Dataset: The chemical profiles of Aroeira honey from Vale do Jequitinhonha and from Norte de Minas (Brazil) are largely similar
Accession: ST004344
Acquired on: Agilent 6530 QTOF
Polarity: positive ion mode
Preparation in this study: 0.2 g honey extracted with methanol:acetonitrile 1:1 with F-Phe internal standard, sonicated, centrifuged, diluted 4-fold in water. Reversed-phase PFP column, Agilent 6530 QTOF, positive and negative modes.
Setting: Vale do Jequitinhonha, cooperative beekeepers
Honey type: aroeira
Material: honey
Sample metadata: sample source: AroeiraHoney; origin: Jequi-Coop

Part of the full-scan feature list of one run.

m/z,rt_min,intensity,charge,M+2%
423.113,2.93,9.7e2,-,-
280.138,2.94,2.7e3,-,-
244.118,2.94,2.2e3,-,-
180.066,2.94,1.3e3,-,-
129.012,2.95,1.7e3,-,-
313.100,2.95,1.3e3,-,-
397.041,2.95,1.0e3,-,-
300.118,2.95,9.6e2,-,-
175.016,2.95,9.6e2,-,-
111.045,2.96,1.7e3,-,-
212.926,2.96,1.6e3,-,-
183.025,2.96,1.4e3,-,-
114.057,2.96,9.9e2,-,-
126.056,2.96,3.3e3,-,-
126.092,2.96,2.4e3,-,-
259.083,2.96,2.2e3,-,-
301.016,2.96,1.7e3,-,-
379.176,2.96,1.6e3,-,-
234.146,2.96,1.5e3,-,-
305.135,2.96,1.1e3,-,-
215.019,2.96,1.1e3,-,-
316.994,2.97,3.4e3,-,-
289.052,2.97,1.4e3,-,-
397.046,2.97,1.1e3,-,-
185.040,2.98,3.5e3,-,-
130.992,2.98,2.4e3,-,-
174.990,2.98,1.2e3,-,-
247.079,2.99,2.3e3,-,-
277.052,2.99,1.6e3,-,-
436.062,2.99,1.2e3,-,-
351.070,2.99,1.2e3,-,-
149.058,2.99,1.1e3,-,-
199.020,2.99,1.1e3,-,-
441.297,2.99,1.0e3,-,-
158.119,2.99,9.9e2,-,-
622.259,3.00,1.1e3,-,-
387.040,3.00,1.0e3,-,-
137.017,3.00,9.8e2,-,-
333.116,3.01,3.5e3,-,-
417.048,3.01,1.2e3,-,-
150.078,3.01,1.1e3,-,-
460.201,3.01,1.0e3,-,-
419.314,3.01,1.0e3,-,-
427.078,3.01,1.5e3,-,-
114.997,3.01,1.2e3,-,-
305.085,3.02,2.7e3,-,-
254.995,3.02,1.8e3,-,-
264.994,3.02,1.3e3,-,-
114.065,3.02,1.2e3,-,-
277.089,3.02,1.1e3,-,-
321.115,3.03,3.5e3,-,-
391.285,3.03,2.0e3,-,-
362.099,3.03,1.6e3,-,-
189.015,3.03,1.2e3,-,-
433.022,3.03,1.2e3,-,-
142.992,3.03,1.2e3,-,-
213.086,3.03,1.1e3,-,-
219.046,3.03,1.0e3,-,-
110.012,3.03,1.0e3,-,-
261.030,3.03,9.7e2,-,-
291.043,3.04,1.5e3,-,-
382.149,3.04,1.4e3,-,-
294.109,3.04,1.0e3,-,-
277.048,3.04,1.0e3,-,-
399.081,3.04,9.5e2,-,-
265.024,3.05,4.5e3,-,-
144.066,3.05,4.2e3,-,-
302.086,3.05,2.1e3,-,-
283.004,3.05,1.0e3,-,-
112.078,3.05,1.0e3,-,-
287.075,3.05,9.9e2,-,-
172.097,3.06,2.0e3,-,-
247.041,3.06,1.8e3,-,-
203.099,3.06,1.6e3,-,-
322.149,3.06,1.6e3,-,-
176.968,3.06,1.1e3,-,-
511.161,3.07,1.2e3,-,-
261.096,3.07,3.0e3,-,-
180.975,3.07,1.7e3,-,-
288.105,3.07,1.2e3,-,-
129.009,3.07,1.1e3,-,-
441.800,3.07,1.1e3,-,-
144.981,3.08,1.7e3,-,-
202.108,3.08,1.7e3,-,-
280.996,3.08,1.1e3,-,-
291.110,3.08,1.0e3,-,-
215.013,3.09,1.2e3,-,-
407.117,3.10,4.1e3,1,-
130.049,3.10,1.4e3,-,-
233.134,3.10,1.0e3,-,-
314.085,3.11,2.4e3,-,-
298.114,3.11,2.1e3,1,-
239.015,3.11,1.1e3,-,-
419.115,3.11,1.0e3,-,-
315.157,3.12,1.1e3,-,-
196.953,3.12,1.1e3,-,-
174.113,3.12,1.0e3,-,-
353.303,3.12,9.9e2,-,-
113.024,3.12,9.9e2,-,-
302.144,3.12,3.3e3,-,-
156.102,3.12,2.1e3,-,-
149.061,3.12,1.5e3,-,-
331.100,3.12,1.2e3,-,-
109.052,3.12,1.1e3,-,-
256.991,3.12,9.7e2,-,-
161.067,3.13,2.9e3,-,-
114.998,3.13,1.4e3,-,-
170.081,3.13,1.1e3,-,-
114.061,3.13,1.1e3,-,-
264.994,3.13,9.7e2,-,-
166.963,3.14,1.0e3,-,-
198.113,3.15,2.3e3,-,-
205.062,3.15,1.3e3,-,-
114.091,3.15,1.3e3,-,-
329.174,3.15,1.1e3,-,-
160.097,3.15,1.1e3,-,-
297.242,3.15,1.1e3,-,-
289.091,3.16,3.5e3,-,-
286.090,3.16,1.5e3,-,-
303.126,3.16,1.2e3,-,-
156.102,3.16,1.1e3,-,-
139.059,3.16,9.9e2,-,-
121.029,3.17,2.2e3,-,-
279.160,3.17,1.5e3,-,-
273.107,3.17,1.1e3,-,-
142.906,3.17,9.6e2,-,-
393.299,3.18,1.8e3,-,-
200.128,3.18,1.6e3,-,-
441.298,3.18,1.1e3,-,-
112.998,3.18,1.1e3,-,-
207.031,3.18,1.1e3,-,-
302.132,3.18,2.8e3,-,-
111.045,3.18,1.3e3,-,-
243.940,3.18,1.2e3,-,-
124.040,3.19,4.3e3,-,-
128.107,3.19,1.6e3,-,-
303.118,3.19,1.3e3,-,-
237.154,3.19,1.2e3,-,-
348.099,3.20,1.1e3,-,-
219.017,3.21,1.7e3,-,-
155.020,3.21,1.3e3,-,-
305.087,3.21,1.2e3,-,-
107.069,3.21,9.9e2,-,-
219.047,3.22,1.0e3,-,-
162.075,3.23,2.0e3,-,-
305.126,3.23,1.3e3,-,-
125.022,3.23,1.1e3,-,-
427.077,3.23,1.1e3,-,-
168.956,3.23,1.0e3,-,-
156.959,3.23,9.8e2,-,-
414.271,3.24,1.9e3,-,-
252.954,3.24,1.6e3,-,-
246.133,3.24,1.5e3,-,-
272.069,3.25,1.0e3,-,-
249.047,3.25,1.0e3,-,-
141.005,3.25,1.0e3,-,-
114.066,3.26,1.2e3,-,-
161.063,3.28,1.3e3,-,-
274.136,3.28,1.0e3,-,-
110.071,3.28,1.4e3,-,-
124.994,3.29,1.2e3,-,-
102.945,3.29,1.1e3,-,-
142.993,3.29,1.0e3,-,-
441.800,3.29,9.6e2,-,-
190.144,3.30,1.2e3,-,-
261.096,3.31,3.0e3,-,-
180.974,3.31,1.7e3,-,-
234.144,3.31,1.6e3,-,-
174.992,3.31,1.2e3,-,-
287.122,3.31,9.9e2,-,-
259.078,3.32,2.5e3,-,-
239.017,3.32,1.2e3,-,-
141.958,3.32,1.1e3,-,-
259.082,3.33,2.4e3,-,-
167.033,3.33,1.1e3,-,-
492.402,3.33,1.0e3,-,-
464.373,3.34,2.9e3,1,-
274.140,3.34,1.4e3,-,-
142.086,3.34,1.4e3,-,-
175.920,3.34,1.0e3,-,-
217.069,3.34,1.4e3,-,-
254.995,3.35,1.6e3,-,-
104.009,3.35,1.3e3,-,-
141.005,3.35,1.2e3,-,-
162.077,3.36,1.7e3,-,-
506.190,3.36,1.3e3,-,-
160.134,3.36,1.1e3,-,-
156.104,3.36,9.7e2,-,-
182.081,3.37,3.8e3,-,-
344.135,3.37,2.9e3,-,-
333.116,3.37,2.8e3,-,-
424.182,3.37,2.8e3,1,-
144.066,3.37,2.2e3,-,-
116.107,3.37,2.0e3,-,-
114.092,3.37,2.0e3,-,-
128.107,3.37,1.8e3,-,-
122.059,3.37,1.3e3,-,-
201.006,3.37,1.3e3,-,-
140.986,3.37,1.2e3,-,-
509.153,3.37,1.0e3,-,-
